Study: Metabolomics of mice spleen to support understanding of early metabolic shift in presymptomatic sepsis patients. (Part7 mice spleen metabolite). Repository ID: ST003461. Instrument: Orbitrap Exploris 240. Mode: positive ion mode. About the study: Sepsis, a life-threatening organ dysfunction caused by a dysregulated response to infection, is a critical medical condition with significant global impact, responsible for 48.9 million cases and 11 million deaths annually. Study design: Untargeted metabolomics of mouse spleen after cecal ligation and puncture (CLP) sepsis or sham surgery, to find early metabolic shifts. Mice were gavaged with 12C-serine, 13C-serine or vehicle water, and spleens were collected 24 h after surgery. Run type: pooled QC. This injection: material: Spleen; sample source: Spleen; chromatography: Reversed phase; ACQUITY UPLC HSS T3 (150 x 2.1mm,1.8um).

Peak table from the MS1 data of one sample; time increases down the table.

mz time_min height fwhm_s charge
188.068 5.58 2.5e6 3 -
350.184 5.58 2.5e6 3 2
697.326 5.58 2.2e6 3 -
349.167 5.58 2.0e6 3 2
406.680 5.58 1.9e6 3 2
131.049 5.58 1.7e6 3 -
550.163 5.58 1.5e6 3 1
266.011 5.58 1.4e6 4 1
566.654 5.58 1.4e6 3 3
699.362 5.58 1.4e6 3 -
385.085 5.58 1.3e6 3 -
246.145 5.58 9.8e5 4 1
373.208 5.58 8.3e5 3 -
103.054 5.58 7.4e5 3 -
634.336 5.58 6.2e5 3 2
572.145 5.58 3.9e5 3 -
86.183 5.58 3.4e5 2 -
604.331 5.58 3.3e5 3 -
167.083 5.58 2.9e5 3 -
436.256 5.59 2.1e6 3 -
373.256 5.59 1.6e6 3 -
390.214 5.59 1.4e6 3 -
271.109 5.59 1.4e6 3 -
247.111 5.59 1.2e6 18 1
974.803 5.59 5.7e5 3 -
485.308 5.59 5.6e5 3 -
86.161 5.59 5.6e5 3 -
819.247 5.59 5.2e5 3 -
819.646 5.59 4.9e5 3 -
384.772 5.59 2.8e5 3 -
968.805 5.60 2.7e6 3 -
545.810 5.60 1.9e6 3 2
646.373 5.60 1.4e6 4 3
150.058 5.60 1.2e6 3 -
424.230 5.60 1.1e6 3 2
786.630 5.60 1.0e6 3 -
778.449 5.60 9.6e5 3 -
786.429 5.60 8.9e5 3 -
778.250 5.60 8.7e5 3 -
778.651 5.60 8.7e5 3 -
780.244 5.60 8.0e5 3 -
786.230 5.60 7.9e5 3 -
779.842 5.60 7.9e5 4 -
86.184 5.60 7.6e5 2 -
646.206 5.60 7.5e5 4 3
780.042 5.60 7.2e5 4 -
452.740 5.60 6.7e5 3 -
364.209 5.60 6.2e5 2 -
779.642 5.60 5.5e5 3 1
86.206 5.60 5.5e5 2 -
361.208 5.60 5.1e5 3 -
786.831 5.60 4.8e5 5 -
778.850 5.60 4.4e5 3 -
972.810 5.60 4.2e5 3 -
393.250 5.60 4.1e5 2 -
582.266 5.60 4.1e5 2 -
320.195 5.60 3.7e5 4 -
974.552 5.60 3.6e5 3 -
778.050 5.60 3.5e5 4 -
86.139 5.60 3.4e5 3 -
639.383 5.60 3.3e5 3 -
783.236 5.60 3.0e5 3 -
972.561 5.60 3.0e5 4 2
86.228 5.60 2.8e5 3 -
509.306 5.61 2.4e6 3 1
393.733 5.61 1.4e6 3 -
473.309 5.61 5.1e5 3 -
304.150 5.61 4.8e5 3 -
602.387 5.61 4.6e5 3 -
468.257 5.61 4.5e5 3 -
542.329 5.61 3.8e5 3 -
730.836 5.61 3.4e5 4 -
801.051 5.62 1.9e6 3 1
213.160 5.62 1.5e6 3 -
801.652 5.62 1.1e6 3 -
310.174 5.62 9.3e5 3 -
800.850 5.62 8.9e5 3 1
282.142 5.62 6.1e5 3 -
630.009 5.62 4.5e5 3 3
667.877 5.62 4.0e5 3 -
366.195 5.62 3.1e5 3 -
749.433 5.62 3.1e5 2 -
421.764 5.62 2.8e5 3 -
801.251 5.63 2.3e6 3 -
801.452 5.63 2.1e6 3 -
283.129 5.63 1.8e6 3 -
485.359 5.63 1.6e6 3 1
671.135 5.63 9.8e5 3 -
318.166 5.63 7.5e5 3 -
803.854 5.63 5.5e5 3 -
225.121 5.63 4.9e5 3 -
685.391 5.63 4.6e5 3 2
242.150 5.63 4.5e5 3 -
406.201 5.63 4.1e5 3 -
804.054 5.63 4.1e5 3 -
522.294 5.63 3.9e5 3 3
671.637 5.63 3.9e5 3 -
685.140 5.63 3.7e5 3 2
804.255 5.63 3.2e5 3 -
894.177 5.63 3.1e5 3 3
496.256 5.64 2.6e6 3 2
786.048 5.64 2.1e6 3 -
785.246 5.64 1.9e6 3 -
384.685 5.64 1.1e6 3 2
290.171 5.64 1.0e6 3 -
442.199 5.64 9.7e5 3 -
670.884 5.64 8.4e5 3 2
688.895 5.64 8.0e5 3 -
316.212 5.64 7.0e5 3 -
654.874 5.64 6.5e5 3 -
157.134 5.64 5.7e5 3 -
788.450 5.64 4.5e5 3 -
796.230 5.64 3.9e5 3 -
312.153 5.64 3.6e5 2 -
788.249 5.64 3.3e5 4 -
789.843 5.64 3.2e5 3 -
796.430 5.64 3.1e5 3 -
655.208 5.64 3.1e5 2 -
788.651 5.64 2.9e5 3 -
796.631 5.64 2.9e5 3 -
185.128 5.64 2.8e5 6 -
320.182 5.65 2.2e6 3 -
505.229 5.65 2.0e6 3 -
136.076 5.65 1.9e6 3 -
399.266 5.65 1.3e6 3 2
342.164 5.65 1.1e6 3 -
654.706 5.65 6.7e5 3 3
688.644 5.65 5.9e5 3 2
347.177 5.65 5.4e5 3 -
291.074 5.65 4.9e5 3 -
236.092 5.65 4.6e5 3 -
284.161 5.65 4.4e5 3 -
850.498 5.65 4.1e5 3 -
850.748 5.65 3.6e5 3 -
340.198 5.65 3.5e5 5 -
692.043 5.66 2.1e6 3 3
302.196 5.66 1.7e6 3 1
331.234 5.66 1.5e6 3 -
542.837 5.66 9.0e5 3 2
415.279 5.66 3.6e5 3 -
637.821 5.66 3.6e5 3 -
286.176 5.67 1.7e6 3 -
319.140 5.67 1.0e6 3 -
89.060 5.67 9.6e5 3 -
324.192 5.67 8.8e5 3 -
133.086 5.67 8.7e5 3 -
306.179 5.67 6.2e5 3 -
217.105 5.67 6.1e5 3 -
303.132 5.67 5.6e5 3 -
379.209 5.67 5.4e5 3 -
274.176 5.67 4.9e5 3 -
345.213 5.67 4.9e5 5 -
475.312 5.67 4.7e5 3 -
398.142 5.67 4.4e5 3 -
547.309 5.67 4.2e5 3 -
608.315 5.67 4.0e5 3 3
611.351 5.67 3.9e5 3 -
177.112 5.67 3.7e5 3 -
599.122 5.67 3.2e5 3 -
479.500 5.67 2.9e5 3 -
947.048 5.69 2.1e6 3 1
359.240 5.69 2.1e6 3 -
536.804 5.69 1.9e6 3 2
401.287 5.69 1.8e6 3 1
132.102 5.69 1.3e6 6 -
173.128 5.69 1.2e6 3 -
201.123 5.69 1.0e6 3 -
632.035 5.69 7.9e5 3 3
382.245 5.69 6.6e5 3 -
317.210 5.69 5.5e5 3 3
769.223 5.69 4.9e5 3 -
189.123 5.69 4.6e5 3 -
744.438 5.69 4.6e5 3 2
761.244 5.69 4.5e5 4 -
358.205 5.69 4.3e5 4 3
760.843 5.69 4.2e5 3 -
762.838 5.69 4.1e5 3 -
449.790 5.69 3.7e5 3 -
762.638 5.69 3.6e5 3 -
319.059 5.69 3.6e5 3 -
301.116 5.69 3.6e5 9 -
84.250 5.69 3.4e5 3 -
437.259 5.69 3.3e5 3 -
294.145 5.69 3.2e5 3 -
84.227 5.69 3.0e5 3 -
343.198 5.69 2.9e5 5 -
292.133 5.70 2.0e6 3 -
496.628 5.70 1.1e6 3 3
401.240 5.70 8.6e5 3 -
346.137 5.70 8.0e5 3 -
631.868 5.70 6.4e5 3 3
357.213 5.70 5.6e5 4 -
769.024 5.70 5.2e5 3 -
444.294 5.70 5.0e5 3 -
331.198 5.70 4.8e5 3 -
768.823 5.70 4.8e5 3 1
762.436 5.70 4.3e5 3 -
761.044 5.70 3.9e5 3 -
269.653 5.70 3.7e5 3 -
296.653 5.70 3.7e5 3 -
627.857 5.70 3.7e5 3 -
631.700 5.70 3.7e5 3 -
663.896 5.70 3.0e5 3 -
538.299 5.70 3.0e5 3 1
345.250 5.71 5.5e5 3 -
351.166 5.71 5.1e5 3 -
419.242 5.71 4.0e5 3 -
608.971 5.71 3.9e5 3 3
437.251 5.71 3.8e5 3 -
853.488 5.71 2.8e5 3 -
233.150 5.72 2.0e6 3 -
318.202 5.72 1.5e6 3 -
478.807 5.72 4.1e5 3 -
305.171 5.72 3.2e5 3 -
171.113 5.72 2.8e5 4 -
72.081 5.73 2.8e6 3 -
768.040 5.73 2.7e6 3 -
768.441 5.73 2.1e6 3 -
225.121 5.73 1.7e6 3 -
778.250 5.73 1.7e6 4 -
778.450 5.73 1.6e6 4 -
783.644 5.73 1.5e6 3 1
783.844 5.73 1.5e6 4 -
778.652 5.73 1.4e6 4 -
784.045 5.73 1.3e6 3 -
767.839 5.73 1.2e6 3 1
104.071 5.73 9.3e5 3 -
784.246 5.73 8.3e5 3 -
783.445 5.73 8.1e5 3 1
778.049 5.73 7.4e5 4 1
406.274 5.73 7.3e5 3 -
778.855 5.73 6.2e5 3 -
640.368 5.73 5.4e5 3 -
972.560 5.73 5.1e5 4 2
515.283 5.73 4.0e5 3 -
430.302 5.73 4.0e5 4 -
648.709 5.73 3.9e5 3 3
565.259 5.73 3.7e5 3 -
648.876 5.73 3.2e5 3 -
610.283 5.73 2.9e5 3 -
768.241 5.74 2.9e6 3 -
960.048 5.74 2.5e6 3 -
959.798 5.74 2.5e6 3 2
268.127 5.74 1.6e6 3 -
229.118 5.74 1.4e6 3 -
959.547 5.74 1.2e6 3 1
768.642 5.74 1.1e6 3 -
317.161 5.74 9.2e5 3 -
630.350 5.74 6.0e5 3 3
228.134 5.74 5.9e5 3 -
562.315 5.74 5.8e5 3 2
373.281 5.74 5.6e5 4 1
346.197 5.74 4.9e5 3 -
654.028 5.74 4.6e5 3 3
475.746 5.74 3.9e5 3 -
212.092 5.74 3.7e5 3 -
770.843 5.74 3.5e5 3 -
972.309 5.74 3.3e5 4 2
617.650 5.74 3.2e5 3 -
786.849 5.74 3.0e5 2 -
187.108 5.74 2.8e5 6 -
428.256 5.74 2.7e5 3 -
607.327 5.75 2.7e6 3 3
442.267 5.75 2.7e6 3 2
442.518 5.75 2.5e6 3 -
596.681 5.75 2.2e6 3 3
65.484 5.75 1.6e6 2 -
65.522 5.75 1.5e6 2 -
384.772 5.75 1.2e6 3 2
606.991 5.75 9.3e5 3 -
652.709 5.75 8.3e5 3 3
614.654 5.75 8.1e5 3 3
810.444 5.75 7.0e5 4 -
810.843 5.75 6.0e5 3 -
308.158 5.75 5.5e5 3 -
804.456 5.75 5.3e5 4 -
256.850 5.75 4.2e5 3 -
485.235 5.75 3.3e5 3 -
456.762 5.75 3.0e5 4 2
614.318 5.75 3.0e5 3 -
602.338 5.75 2.9e5 4 -
582.299 5.76 1.5e6 3 1
666.717 5.76 1.3e6 3 -
666.550 5.76 1.0e6 3 3
788.249 5.76 9.1e5 3 -
804.055 5.76 8.9e5 3 -
275.124 5.76 8.4e5 3 -
804.255 5.76 8.3e5 3 -
788.450 5.76 7.8e5 4 -
810.643 5.76 6.9e5 3 -
803.854 5.76 6.9e5 3 1
667.052 5.76 6.1e5 4 -
802.462 5.76 5.8e5 3 -
443.019 5.76 5.7e5 3 -
802.662 5.76 5.7e5 3 -
788.651 5.76 5.5e5 4 -
788.047 5.76 5.4e5 3 -
360.870 5.76 5.2e5 2 3
233.095 5.76 4.8e5 3 -
788.851 5.76 4.8e5 3 -
666.384 5.76 4.0e5 3 -
456.293 5.76 3.6e5 3 -
804.656 5.76 3.4e5 3 -
416.287 5.76 3.3e5 3 -
810.243 5.76 3.2e5 3 1
647.837 5.76 2.9e5 3 2
88.874 5.76 2.9e5 3 -
495.268 5.76 2.9e5 3 -
494.264 5.76 2.8e5 3 -
802.863 5.76 2.8e5 3 -
162.076 5.77 1.2e6 3 -
283.126 5.77 1.0e6 3 -
311.124 5.77 4.8e5 3 -
469.793 5.77 3.3e5 3 -
466.751 5.77 3.2e5 3 -
297.106 5.77 2.8e5 3 -
359.229 5.77 2.8e5 3 -
595.325 5.78 1.5e6 3 2
412.219 5.78 9.5e5 3 -
360.213 5.78 6.9e5 3 -
393.225 5.78 4.8e5 3 -
401.287 5.78 4.3e5 3 -
567.293 5.78 4.3e5 3 2
358.172 5.78 3.6e5 2 -
571.315 5.78 3.3e5 4 2
375.260 5.78 3.3e5 3 -
615.144 5.78 3.2e5 3 -
614.944 5.78 3.2e5 3 -
282.142 5.80 1.8e6 5 1
242.100 5.80 1.6e6 3 -
373.208 5.80 7.5e5 3 -
290.171 5.80 4.9e5 3 -
482.764 5.80 4.1e5 3 -
202.107 5.80 3.1e5 3 -
259.105 5.81 2.2e6 3 1
473.240 5.81 1.5e6 3 -
404.229 5.81 1.3e6 3 1
240.079 5.81 9.7e5 3 -
333.156 5.81 8.1e5 3 -
643.341 5.81 5.4e5 3 -
530.294 5.81 4.2e5 3 -
269.160 5.81 3.7e5 5 -
352.187 5.81 3.1e5 3 -
593.330 5.81 2.9e5 3 -
555.326 5.81 2.9e5 3 -
337.048 5.81 2.8e5 3 -
136.076 5.82 1.9e6 3 -
460.751 5.82 9.5e5 3 2
379.197 5.82 7.2e5 3 -
927.043 5.82 6.8e5 3 2
464.275 5.82 6.6e5 3 -
464.025 5.82 6.4e5 3 -
384.115 5.82 4.7e5 3 -
331.198 5.82 4.5e5 3 -
104.053 5.82 4.3e5 3 -
636.338 5.82 4.1e5 3 -
625.692 5.82 3.8e5 3 -
388.219 5.82 3.7e5 3 -
316.187 5.82 3.3e5 7 -
420.234 5.82 3.2e5 3 -
544.235 5.82 3.1e5 3 -
810.789 5.82 2.8e5 3 -
404.193 5.83 1.5e6 3 1
400.198 5.83 1.2e6 5 1
218.079 5.83 1.1e6 3 -
137.060 5.83 9.6e5 3 -
288.192 5.83 7.2e5 5 -
666.116 5.83 4.5e5 3 -
696.715 5.83 4.3e5 3 3
666.366 5.83 4.0e5 3 -
758.109 5.83 3.3e5 3 3
652.212 5.83 3.2e5 3 -
782.252 5.84 2.9e6 3 1
782.653 5.84 2.5e6 3 -
297.144 5.84 1.6e6 3 -
143.118 5.84 1.5e6 3 -
782.854 5.84 1.5e6 3 -
782.052 5.84 1.3e6 3 1
211.105 5.84 7.5e5 3 -
468.275 5.84 7.1e5 4 2
705.392 5.84 5.1e5 3 3
919.046 5.84 4.9e5 3 2
460.277 5.84 4.4e5 3 -
414.253 5.84 4.3e5 3 2
254.094 5.84 4.0e5 2 -
171.113 5.84 3.7e5 3 -
206.139 5.84 3.0e5 5 -
652.855 5.84 3.0e5 3 2
652.044 5.84 2.8e5 3 3
247.129 5.85 2.2e6 3 1
431.219 5.85 2.0e6 3 2
802.662 5.85 9.8e5 5 -
245.090 5.85 9.7e5 3 -
308.158 5.85 8.7e5 5 -
384.717 5.85 4.4e5 6 2
300.155 5.85 3.9e5 3 -
398.228 5.85 3.6e5 4 -
173.092 5.85 3.3e5 5 -
413.238 5.85 2.9e5 3 -
185.128 5.86 2.3e6 3 -
